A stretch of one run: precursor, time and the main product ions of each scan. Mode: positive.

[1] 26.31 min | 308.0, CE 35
m/z        norm. int.
---------------------
175.1      9
180.0      4
202.0      29
208.1      7
209.1      10
216.1      3
223.0      2
238.0      3
240.0      1
244.1      88
245.1      13
266.0      53
280.0      100

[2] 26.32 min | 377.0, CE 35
m/z        norm. int.
---------------------
308.0      28
309.0      100

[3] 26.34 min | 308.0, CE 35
m/z        norm. int.
---------------------
175.1      9
180.0      4
202.1      28
208.0      8
209.1      10
216.2      2
223.0      2
238.1      3
244.0      88
245.1      13
266.0      55
280.0      100

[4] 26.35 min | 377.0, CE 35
m/z        norm. int.
---------------------
308.0      32
309.0      100

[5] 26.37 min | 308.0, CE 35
m/z        norm. int.
---------------------
175.1      8
180.1      3
202.0      29
208.1      6
209.1      8
216.1      2
223.1      2
238.1      3
244.1      90
245.1      12
266.0      54
280.0      100

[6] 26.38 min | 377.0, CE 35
m/z        norm. int.
---------------------
308.0      31
309.0      100

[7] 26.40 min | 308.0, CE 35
m/z        norm. int.
---------------------
175.0      9
180.1      4
202.1      26
208.1      7
209.2      9
216.0      2
223.0      3
238.0      2
240.0      1
244.1      86
245.1      12
265.9      54
280.0      100

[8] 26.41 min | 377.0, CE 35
m/z        norm. int.
---------------------
308.0      30
309.0      100

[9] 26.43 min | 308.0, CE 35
m/z        norm. int.
---------------------
175.1      8
180.2      4
202.0      27
208.1      8
209.1      8
216.1      2
223.0      2
238.0      3
240.1      1
244.0      86
245.1      13
265.9      51
280.0      100

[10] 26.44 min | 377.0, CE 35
m/z        norm. int.
---------------------
308.0      29
309.0      100

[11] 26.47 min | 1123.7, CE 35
m/z        norm. int.
---------------------
863.5      3
898.5      2
948.6      1
994.6      7
1037.6     4
1061.8     1
1065.6     100
1066.7     3
1095.7     4
1105.7     24

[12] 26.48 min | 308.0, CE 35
m/z        norm. int.
---------------------
175.0      9
180.2      3
202.1      28
208.1      7
209.1      9
216.1      2
223.0      3
238.0      3
244.1      87
245.1      12
266.0      53
280.0      100

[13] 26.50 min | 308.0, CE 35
m/z        norm. int.
---------------------
175.1      8
180.1      4
202.0      29
208.1      9
209.0      9
216.1      3
223.0      2
238.0      3
240.0      1
244.0      89
245.1      11
265.9      55
280.0      100

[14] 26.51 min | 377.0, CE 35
m/z        norm. int.
---------------------
308.0      31
309.0      100

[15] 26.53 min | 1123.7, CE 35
m/z        norm. int.
---------------------
863.4      3
898.5      2
948.7      1
994.6      8
1037.6     4
1061.8     1
1065.6     100
1066.6     3
1095.6     4
1105.6     25

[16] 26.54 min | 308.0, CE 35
m/z        norm. int.
---------------------
175.1      9
180.0      3
202.0      27
208.1      7
209.2      9
216.1      2
223.1      2
238.0      3
240.1      1
244.0      91
245.1      12
265.9      53
280.0      100

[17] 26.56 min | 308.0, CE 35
m/z        norm. int.
---------------------
175.1      8
180.1      4
202.0      28
208.1      7
209.1      10
216.0      2
223.1      2
237.9      3
244.1      90
245.1      13
265.9      53
280.0      100

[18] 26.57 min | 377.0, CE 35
m/z        norm. int.
---------------------
308.0      31
309.0      100

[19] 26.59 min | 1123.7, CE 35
m/z        norm. int.
---------------------
863.5      3
898.6      2
948.6      1
994.6      7
1037.7     4
1061.7     1
1065.6     100
1066.6     3
1095.7     4
1105.7     23
1106.6     1

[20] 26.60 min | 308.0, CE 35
m/z        norm. int.
---------------------
175.0      8
180.2      3
202.1      29
208.1      7
209.2      10
216.1      2
223.0      3
238.0      3
244.1      85
245.1      12
266.0      51
280.0      100

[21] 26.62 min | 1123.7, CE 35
m/z        norm. int.
---------------------
863.5      2
898.6      2
948.6      1
994.6      8
1037.6     4
1061.7     2
1065.6     100
1066.7     4
1095.6     4
1105.7     24

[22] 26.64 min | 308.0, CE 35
m/z        norm. int.
---------------------
175.1      9
180.1      3
202.0      29
208.1      8
209.2      9
216.1      2
223.1      2
238.1      3
244.1      90
245.1      13
265.9      52
280.0      100

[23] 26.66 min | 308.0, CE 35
m/z        norm. int.
---------------------
106.0      1
175.0      8
180.1      3
202.0      28
208.1      7
209.1      10
216.1      2
223.1      2
238.0      3
240.0      1
244.1      90
245.1      12
265.9      54
280.0      100

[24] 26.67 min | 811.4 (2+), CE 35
m/z        norm. int.
---------------------
666.2      15
667.0      5
680.2      57
681.1      12
722.7      15
727.7      5
736.7      100
737.5      22
788.2      18
789.0      7
793.2      5
794.0      5
801.8      5
1065.5     7
1066.5     6
1164.5     14
1165.6     16
1222.6     6

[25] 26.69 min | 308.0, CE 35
m/z        norm. int.
---------------------
175.0      9
180.0      4
202.0      29
208.1      8
209.2      9
216.2      2
223.1      2
238.0      3
240.0      1
244.1      90
245.1      12
266.0      50
280.0      100

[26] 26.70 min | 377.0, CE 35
m/z        norm. int.
---------------------
308.0      32
309.0      100

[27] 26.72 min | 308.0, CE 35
m/z        norm. int.
---------------------
175.0      9
180.2      4
202.0      30
208.1      8
209.2      9
216.1      2
223.0      2
238.0      3
240.0      1
244.0      93
245.1      15
266.0      57
280.0      100

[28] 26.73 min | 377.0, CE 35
m/z        norm. int.
---------------------
308.0      30
309.0      100

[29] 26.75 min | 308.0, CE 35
m/z        norm. int.
---------------------
175.0      10
180.1      3
202.0      30
208.1      8
209.2      9
216.1      2
223.1      3
238.1      3
244.1      86
245.0      12
265.9      50
280.0      100

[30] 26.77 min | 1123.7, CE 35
m/z        norm. int.
---------------------
863.5      3
898.6      2
948.7      1
994.6      7
1037.6     4
1061.7     2
1065.6     100
1066.7     3
1095.7     4
1105.7     25

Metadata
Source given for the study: Hevea brasiliensis
Acquired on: LTQ-FT (Thermo Fisher Scientific)
This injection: organism: Hevea brasiliensis; tissue: leaf; isolate: KDRI2022_MSR1_SSP002
Project: Hevea brasiliensis leaf metabolite analysis
